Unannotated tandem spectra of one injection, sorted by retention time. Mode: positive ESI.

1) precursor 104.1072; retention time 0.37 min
m/z	104.1037	60.0800	58.0641	59.0710
Relative intensity	100	39	31	3

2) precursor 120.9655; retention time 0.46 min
m/z	61.0676	120.9662	61.0445	103.1151	79.9900	53.0055	67.9923
Relative intensity	100	49	14	11	10	6	5

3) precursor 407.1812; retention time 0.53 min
m/z	407.1776	136.9765	180.9668	347.0923	390.2041	94.9285	214.9633	319.0613	181.0027	180.8964	362.9740	347.1357	195.0425	329.2083
Relative intensity	100	28	25	8	6	5	4	2	2	2	2	2	2	2

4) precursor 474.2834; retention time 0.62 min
m/z	88.1128	59.0624	88.0772	387.1719	415.2117	119.0879	60.0658
Relative intensity	100	41	12	8	7	6	6

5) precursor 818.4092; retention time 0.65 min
m/z	415.2106	432.2381	818.4134	387.1809	404.2054	119.0860	281.1371	135.0810
Relative intensity	100	58	20	17	13	9	4	3

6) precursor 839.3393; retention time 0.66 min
m/z	453.1665	425.1367	839.3420
Relative intensity	100	21	12

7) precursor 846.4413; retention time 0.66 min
m/z	415.2113	432.2379	846.4413	119.0861	281.1384	135.0807
Relative intensity	100	44	18	11	7	3

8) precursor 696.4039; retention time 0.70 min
m/z	282.2072	696.3973	182.1172	438.1863	415.2262	454.1552	437.1960	437.2049	282.1667	204.1435	144.1071
Relative intensity	100	38	27	19	18	17	6	6	4	4	3

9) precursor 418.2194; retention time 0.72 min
m/z	418.2236	119.0861	120.0899	121.0914	135.0806	401.3405	342.1829	256.9769	401.2330	383.2289	187.1164	133.0657	341.1815	117.0687
Relative intensity	100	45	42	12	10	9	7	4	4	3	3	3	3	2

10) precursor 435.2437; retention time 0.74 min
m/z	418.2213	119.0858	120.0889	435.2497	135.0808	136.0826	121.0921	417.2160	137.0863	284.1484	283.1421	282.1448
Relative intensity	100	24	22	15	9	8	6	5	5	4	3	3

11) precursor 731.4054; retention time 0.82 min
m/z	437.1939	317.2078	611.1505	453.1628
Relative intensity	100	10	9	4

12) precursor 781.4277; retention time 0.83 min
m/z	437.1938	367.2231	781.4227	719.3759
Relative intensity	100	17	15	3

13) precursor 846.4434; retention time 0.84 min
m/z	415.2114	432.2376	846.4424	119.0858	281.1382
Relative intensity	100	29	12	9	5

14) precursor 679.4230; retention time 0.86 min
m/z	679.4235	359.1938	341.1780	661.4207	453.1656	265.2221	437.1833	535.1425	573.1361	617.0516	677.2363
Relative intensity	100	90	62	18	17	13	12	10	6	4	3

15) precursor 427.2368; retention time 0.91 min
m/z	427.2369	59.0625	365.2026	367.2087	349.1994	410.3230	218.9775	341.0418	217.0203	284.1715	343.1917	167.1288
Relative intensity	100	32	6	4	4	3	3	3	2	2	2	1

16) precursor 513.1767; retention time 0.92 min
m/z	513.1788	453.1618	379.1083	319.0869	471.1657	408.9028	275.0515	452.9315	289.0722	374.9352	233.0470	495.2347	277.0718	166.9993
Relative intensity	100	39	16	10	7	5	3	3	3	2	2	2	2	2

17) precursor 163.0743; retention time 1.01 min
m/z	163.0779	105.0350	77.0399	134.0995	91.0549
Relative intensity	100	89	60	10	6

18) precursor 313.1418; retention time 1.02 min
m/z	91.0554	149.0233	239.0747	65.0401	205.0853	121.0314	59.0630
Relative intensity	100	86	22	22	17	11	4

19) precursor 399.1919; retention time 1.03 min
m/z	343.1311	399.1974	338.9668	199.0728	287.0691	299.1622	227.0479	119.0879	256.9633	283.1009	235.1466	175.0164	274.9759	356.9720
Relative intensity	100	52	31	17	14	13	10	9	9	8	7	7	6	5

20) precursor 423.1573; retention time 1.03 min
m/z	423.1573	406.1704	214.9905	350.0979	233.0003	363.1948	289.1485	238.8544	275.0488	88.1148	349.0946	302.9775	294.0336	256.9305
Relative intensity	100	33	27	15	13	7	6	5	4	3	3	2	2	2

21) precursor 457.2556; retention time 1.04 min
m/z	457.2583	161.1322	423.2344	337.2034	59.0619	133.1060	355.2190	119.0842	440.2826	59.0681	159.1122	256.9622	180.9770	397.2187
Relative intensity	100	37	28	21	18	17	17	15	13	10	8	7	6	6

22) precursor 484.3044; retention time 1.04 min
m/z	484.3098	88.1133	431.3501	69.0488	254.8760	235.9621	449.2185	199.1449	411.2615	285.1819
Relative intensity	100	19	11	7	6	6	5	5	5	4

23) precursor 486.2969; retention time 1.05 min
m/z	88.1119	469.2452	469.2852	102.1305	233.9297	409.1934	219.0748	113.0598	469.3066	425.9925	149.0274	141.0932
Relative intensity	100	44	33	21	16	15	11	8	5	5	3	3

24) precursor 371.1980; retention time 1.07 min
m/z	371.1997	59.0631	315.1325	268.2653	175.0164	129.0524	353.2538	119.0860	354.3685	325.2096	268.9803	221.1487	88.1140	187.0107
Relative intensity	100	62	48	43	31	12	9	8	7	6	5	5	4	4

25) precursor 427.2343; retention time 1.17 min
m/z	427.2364	59.0639	410.2863	323.0284	341.0482	175.0097	294.8442	367.1815	88.1110	83.0471	59.0855
Relative intensity	100	39	21	11	8	8	8	6	4	1	1

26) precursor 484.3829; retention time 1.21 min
m/z	484.3797	88.1135	467.3534	184.0664	133.0845	185.0771	327.1962	88.0761	245.9305	431.3478	276.9489	125.0020	119.0900	177.1085
Relative intensity	100	38	33	14	11	9	7	6	5	5	4	3	3	2

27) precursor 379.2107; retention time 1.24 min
m/z	214.9518	256.9661	232.9665	274.9674	275.0145	258.9769	149.0237	154.9404	250.0826	258.9579	196.9470	172.9435	249.0748	319.0110
Relative intensity	100	43	36	31	28	26	20	16	16	13	12	11	11	10

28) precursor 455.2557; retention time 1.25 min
m/z	455.2544	59.0658	59.0607	149.0198	334.9385	150.0372
Relative intensity	100	19	18	11	4	3

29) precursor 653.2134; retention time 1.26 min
m/z	653.2123	593.3169	59.0614
Relative intensity	100	11	4

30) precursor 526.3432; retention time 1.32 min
m/z	526.3370	467.2700	337.2740	385.2732	287.2659	177.1150	327.2000	133.0872	423.2561	93.0721	343.2791	124.9957	227.2004	81.0769
Relative intensity	100	36	17	15	6	3	2	2	2	2	2	1	1	1

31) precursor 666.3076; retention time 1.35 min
m/z	666.3037	606.2841	520.3357	547.2170	367.1943	184.0694	550.2662	104.1104	606.3275	550.2438	526.3383	296.0573	568.3260	503.1757
Relative intensity	100	49	17	14	11	10	9	7	6	4	4	3	3	3

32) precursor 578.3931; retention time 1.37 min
m/z	520.3403	184.0732	578.3923	502.3292
Relative intensity	100	11	10	5

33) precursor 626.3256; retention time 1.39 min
m/z	626.3275	568.3411	566.2994	104.1085	184.0699	510.2970	566.3246	574.2882	510.2769	564.2977	461.1972	568.3747	565.3268	550.3326
Relative intensity	100	44	10	10	6	5	4	4	4	3	3	2	2	2

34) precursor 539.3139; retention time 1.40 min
m/z	539.3127	502.3314	319.1950	104.1070	455.1851	509.7747	184.0719	337.2723	499.2106	509.7953	162.9499	236.9852	500.7787	439.1886
Relative intensity	100	16	9	9	7	5	5	5	4	2	2	2	2	1

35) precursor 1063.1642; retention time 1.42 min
m/z	1063.1599	542.3229	543.3235	520.3344	544.3421	483.2574	104.1070	184.0769	484.2534	1039.6663	1040.6631	502.3061	544.3030	521.3433
Relative intensity	100	15	12	12	11	5	3	2	2	2	2	1	1	1

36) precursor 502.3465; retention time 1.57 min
m/z	502.3505	443.2750	313.2740	485.3474	319.2838	359.2055	131.0089	291.2325	86.0968	257.2467	247.2053	89.0620	177.1152	209.1136
Relative intensity	100	28	13	10	6	3	2	2	1	1	1	1	1	1

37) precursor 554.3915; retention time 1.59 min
m/z	496.3389	184.0738	554.3892	478.3320
Relative intensity	100	27	14	5

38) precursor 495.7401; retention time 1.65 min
m/z	184.0727	478.3292	104.1067	124.9990	313.2727	86.0972
Relative intensity	100	42	23	7	7	5

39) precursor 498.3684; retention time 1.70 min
m/z	184.0734	480.3338	185.0761	186.0771	104.1076	105.1106	315.2803	124.9995	86.0977	496.7635	478.3310	421.2607	314.2747
Relative intensity	100	72	42	35	28	12	6	6	5	5	4	4	4

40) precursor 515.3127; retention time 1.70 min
m/z	515.3132	478.3269	104.1075	485.7785	313.2755	478.2634	431.1903	419.2583	449.2019	240.1017	162.9470	184.0728	419.1921	475.2091
Relative intensity	100	14	7	6	5	4	4	2	2	2	2	2	2	2

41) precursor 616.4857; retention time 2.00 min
m/z	616.4873	417.2592	416.2736	599.4711	416.2481	177.1147	133.0846	415.2425	415.2668	89.0599	134.0843	581.4293	135.0948	515.7617
Relative intensity	100	18	8	5	5	4	4	3	3	3	2	2	2	2

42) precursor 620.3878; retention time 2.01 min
m/z	620.3926	184.0729	533.3488	560.1883	104.1072	504.2751	560.3039	618.4133	516.1849	501.2345	457.2031
Relative intensity	100	27	5	2	1	1	1	1	1	1	1

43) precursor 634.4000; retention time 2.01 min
m/z	184.0709	530.2128	617.4117	491.2983	357.0549	599.3813	125.0045	343.0121	616.4565	547.2549
Relative intensity	100	69	36	32	22	21	16	16	7	7

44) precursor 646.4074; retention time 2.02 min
m/z	646.4047	184.0730	586.2783	586.3098	347.2220	104.1075	530.2812	530.3072	610.3256	463.3252
Relative intensity	100	19	4	2	2	1	1	1	1	1

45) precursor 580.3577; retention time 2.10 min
m/z	580.3610	184.0721	124.9990	522.3547
Relative intensity	100	36	2	1

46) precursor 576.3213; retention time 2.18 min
m/z	576.3232	88.1133	531.2712	119.0861	397.2011	263.1286	411.1785	133.0643	433.1497
Relative intensity	100	30	13	5	2	2	1	1	1

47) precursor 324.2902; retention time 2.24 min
m/z	324.2935	307.2199	307.2372	115.0777	101.0645	85.1002	247.2438
Relative intensity	100	13	13	10	10	9	4

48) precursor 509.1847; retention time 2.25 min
m/z	509.1866	492.2821	321.0260	185.0756	322.0341	241.1896	131.0872	124.9982	105.1135	492.2279	271.2025	104.1049	104.1129	184.0804
Relative intensity	100	42	17	9	8	7	7	7	6	5	5	5	5	4

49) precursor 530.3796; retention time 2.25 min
m/z	530.3781	471.3040	341.3027	347.3142	131.0086	86.0969	528.6753
Relative intensity	100	25	16	6	1	1	1

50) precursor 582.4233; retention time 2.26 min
m/z	524.3703	184.0733	582.4181
Relative intensity	100	37	13

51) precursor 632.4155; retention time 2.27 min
m/z	102.1280	184.0745	547.3515	532.2778	512.2173	488.2945	133.0644	60.0846	469.3502
Relative intensity	100	32	28	22	22	21	11	6	5

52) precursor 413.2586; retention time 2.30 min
m/z	295.1934	295.2053	313.2177	371.2354	301.1412	313.2000	184.0709	149.0233	353.2502	189.0123
Relative intensity	100	82	51	48	43	25	11	10	8	6

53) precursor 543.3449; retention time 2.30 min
m/z	543.3464	240.1035	104.1087	341.3151	477.2311	513.8121	506.3635	162.9481	383.3175	341.2971	242.9168	373.1931	525.4207	86.0964
Relative intensity	100	16	10	6	6	6	5	5	4	3	3	3	2	2

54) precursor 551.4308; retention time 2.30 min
m/z	295.1935	313.2086	551.4283	534.2878	119.0873	184.0716	238.1669	341.2995	295.2152	236.1531	120.0870	411.1729	237.1642	533.3879
Relative intensity	100	64	61	58	24	21	13	12	11	10	9	9	8	8

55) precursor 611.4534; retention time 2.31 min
m/z	524.3677	295.1953	551.4386	184.0726	313.2073	569.4443	355.2156
Relative intensity	100	41	37	20	15	11	4

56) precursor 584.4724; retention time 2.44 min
m/z	584.4719	526.3748	371.2265	554.3340	133.0853	525.3734	567.4435	177.1119	89.0608	184.0730	508.3618	104.1078	221.1366	327.1986
Relative intensity	100	36	31	9	7	7	4	4	3	3	2	1	1	1

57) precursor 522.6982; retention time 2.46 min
m/z	184.0746	504.3491	104.1069	505.3279	256.0972	124.9994
Relative intensity	100	44	27	15	10	4

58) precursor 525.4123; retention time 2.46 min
m/z	184.0741	507.3641	185.0770	104.1087	342.3094	105.1117	523.6890	125.0006	86.0984	448.2906	258.1107
Relative intensity	100	82	42	31	10	10	9	9	6	5	4

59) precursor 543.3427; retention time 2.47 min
m/z	543.3451	506.3593	104.1080	513.8079	341.3049	506.2922	459.2171	447.2221	240.0982	162.9467	86.0986	477.2271	316.9514	341.2376
Relative intensity	100	12	7	5	3	2	2	1	1	1	1	1	1	1

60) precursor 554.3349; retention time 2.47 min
m/z	554.3367	371.1018	355.0747	355.0642	203.0129	104.1092	321.0246	487.2950	537.1945	267.0097	281.0474	447.2155	377.0980	524.7919
Relative intensity	100	35	24	23	12	11	9	9	8	8	7	6	6	2

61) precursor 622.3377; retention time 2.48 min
m/z	622.3398	184.0740	562.3193	506.2909	104.1085	459.2176	503.2455	447.2184	510.7710	477.2307	323.2243	580.3260	162.9474	524.3683
Relative intensity	100	14	12	8	6	5	3	3	3	1	1	1	1	1

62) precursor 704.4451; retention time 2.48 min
m/z	704.4478	644.3218	184.0733	541.2297	546.3660	487.2789	546.3500
Relative intensity	100	35	14	12	6	4	4

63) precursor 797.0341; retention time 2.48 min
m/z	797.0405	546.3515	524.3731	506.3658	487.2826	104.1087	525.3700	184.0695	535.3560
Relative intensity	100	70	64	14	12	7	5	4	3

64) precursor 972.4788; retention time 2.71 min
m/z	637.3052	654.3320	972.4836	581.2429	638.3064
Relative intensity	100	27	18	15	3

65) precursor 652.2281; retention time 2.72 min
m/z	635.2859	184.0730	637.3079	644.3196	643.3133	579.2211
Relative intensity	100	40	20	10	9	6

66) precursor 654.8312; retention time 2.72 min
m/z	637.3033	581.2415	638.3101	525.1802	582.2467	337.0241	393.0864	469.1175
Relative intensity	100	70	32	23	12	9	8	5

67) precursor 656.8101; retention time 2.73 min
m/z	639.3110	583.2477	582.2462	637.3031	527.1847	581.2420	526.1815	640.3156	638.3067	656.8073
Relative intensity	100	42	11	10	10	5	5	4	4	3

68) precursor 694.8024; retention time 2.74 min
m/z	637.3035	694.8006	686.2933	581.2346	656.2778	579.5405	581.2587	59.0606	525.1994	525.1793	665.2826	184.0671
Relative intensity	100	63	42	37	34	31	20	19	16	14	9	7

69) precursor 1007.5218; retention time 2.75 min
m/z	637.3052	724.4124	654.3311	1007.5270	947.5192	581.2493	88.1126	736.2685	947.4871	371.2296	638.3275	581.2289	735.2903	659.2858
Relative intensity	100	72	31	16	15	7	7	7	7	5	5	5	3	3

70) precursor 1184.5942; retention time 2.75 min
m/z	531.2720	1184.6006	637.3038	548.2992	654.3282	411.1813	263.1261	397.2058	119.0855
Relative intensity	100	48	10	6	5	4	4	3	3

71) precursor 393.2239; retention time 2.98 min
m/z	149.0240	151.0289	150.0274	262.1452	332.9931	234.9032	128.9524	169.0453	113.1313
Relative intensity	100	45	41	14	12	10	7	6	5

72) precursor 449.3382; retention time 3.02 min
m/z	449.3346	59.0626	238.9530	388.9397	195.0621	241.0135	389.3253	319.0232	301.0187	256.9472	210.9737	178.9464
Relative intensity	100	65	25	14	13	11	9	8	8	7	7	6

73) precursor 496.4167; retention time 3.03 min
m/z	496.4233	283.1773	184.0747	478.3294	479.3981	133.0842	89.0614	104.1072	177.1140	355.3168	479.3874	419.2416	86.0976
Relative intensity	100	47	34	19	13	10	8	8	7	3	3	2	2

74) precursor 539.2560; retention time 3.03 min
m/z	539.2534	184.0733	159.0832	231.0810	356.9118	131.0832	521.3900	175.0148	185.0771	483.2023	418.9452	390.9709	372.8633	104.1073
Relative intensity	100	33	17	10	8	7	7	7	6	6	5	5	5	5

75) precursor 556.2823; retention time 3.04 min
m/z	373.1003	539.2544	357.0672	371.0986	355.0700	372.0988	539.1494	356.0709	223.0659	159.0805	268.9975	225.0611	267.0012	483.1935
Relative intensity	100	99	64	31	24	23	23	21	20	17	16	14	14	13

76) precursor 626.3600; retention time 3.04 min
m/z	626.3620	88.1144	591.3857	371.0961
Relative intensity	100	23	4	2

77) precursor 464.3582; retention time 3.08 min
m/z	429.3195	411.3061	464.3643	127.0396	267.2663	343.0227	285.2796	145.0490	447.1247	97.0295
Relative intensity	100	39	33	9	7	7	6	6	5	3

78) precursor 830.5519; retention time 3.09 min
m/z	830.5515	812.5425	184.0728	794.5255	531.2756	827.8647
Relative intensity	100	20	10	3	1	1

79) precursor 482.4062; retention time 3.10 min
m/z	482.4001	283.1724	465.3848	89.0621	177.1141	133.0949	133.0848	223.0574	239.1498
Relative intensity	100	75	16	8	6	4	4	4	2

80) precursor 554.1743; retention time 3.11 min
m/z	371.1029	355.0710	554.1733	223.0618	281.0533	266.9967	207.0332	537.1448	297.0798	225.0410	341.0135	184.0715	265.0200	73.0469
Relative intensity	100	62	24	19	17	16	13	9	8	7	7	4	4	4

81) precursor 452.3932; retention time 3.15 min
m/z	239.1523	133.0880	435.3567	59.0634	435.2436	435.3894	389.3116	151.0927	60.0616
Relative intensity	100	37	21	20	14	9	9	5	5

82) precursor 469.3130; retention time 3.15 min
m/z	469.3118	348.9972
Relative intensity	100	3

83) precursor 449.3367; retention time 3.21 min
m/z	449.3391	389.2498	407.2657	59.0624	367.2791	407.3468	309.2094	375.2437	184.0694	315.2262	389.2734	323.2285	150.0310	104.9909
Relative intensity	100	59	51	45	39	5	5	5	5	5	3	3	2	2

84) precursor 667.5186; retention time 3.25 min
m/z	667.5182	607.4958	323.2251	341.2346	309.2086	581.2632	383.2509	327.2227	327.2032	649.5135	563.2408	359.2422
Relative intensity	100	48	39	24	23	11	8	5	4	3	3	2

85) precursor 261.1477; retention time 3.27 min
m/z	98.9776	158.9951	160.0006	99.9803	159.0353	140.0045	220.0568	141.0009	158.0229	141.0413	160.0368	159.0527	56.9660	178.0039
Relative intensity	100	36	19	18	18	14	11	10	9	8	7	7	5	5

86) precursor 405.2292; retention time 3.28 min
m/z	405.2347	370.3275	388.2794	240.9968	241.0165	369.2677	328.3038	259.0410	156.9673	323.2283	278.2166	277.2194	167.0283
Relative intensity	100	31	21	12	12	10	10	9	7	5	4	4	3

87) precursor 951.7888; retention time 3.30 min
m/z	667.5154	933.5646	667.5486	951.7795	891.7690	383.2455
Relative intensity	100	37	12	11	6	4

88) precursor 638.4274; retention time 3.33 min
m/z	638.4265	621.3132	59.0624	582.2480	621.3395	573.0024	279.1021	582.2391	464.9895	458.3181	393.2227	184.0668
Relative intensity	100	34	17	5	3	3	2	2	2	2	2	1

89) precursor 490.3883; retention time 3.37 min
m/z	490.3860	100.1118	473.1473	449.3437	113.0637	429.9220	213.7669	371.2500	336.1263	313.2762	429.1117	102.1256	371.2365	370.1916
Relative intensity	100	51	21	12	10	9	8	5	5	4	3	3	3	3

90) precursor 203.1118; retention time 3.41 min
m/z	101.0093	143.0556	82.9990	143.0169	161.0658	119.0187	170.1085	203.1110	161.0341	143.0312	168.1093	161.0974	101.9492	98.9812
Relative intensity	100	60	49	24	24	17	17	16	14	10	9	9	7	5

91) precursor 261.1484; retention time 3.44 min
m/z	98.9754	99.9786	160.0379	158.9959	201.0795	141.0406	159.9993	140.0079	201.0240	139.9969	159.0317	117.9881	116.9876	177.0401
Relative intensity	100	30	23	23	16	13	12	11	10	10	9	9	8	7

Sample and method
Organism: Rattus norvegicus
Time: 52 weeks of diet
Genotype: low capacity runner
Method: reversed phase LC-QTOF
Feeding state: Fed
Material: plasma
Treatment: ad libitum feeding
Dataset: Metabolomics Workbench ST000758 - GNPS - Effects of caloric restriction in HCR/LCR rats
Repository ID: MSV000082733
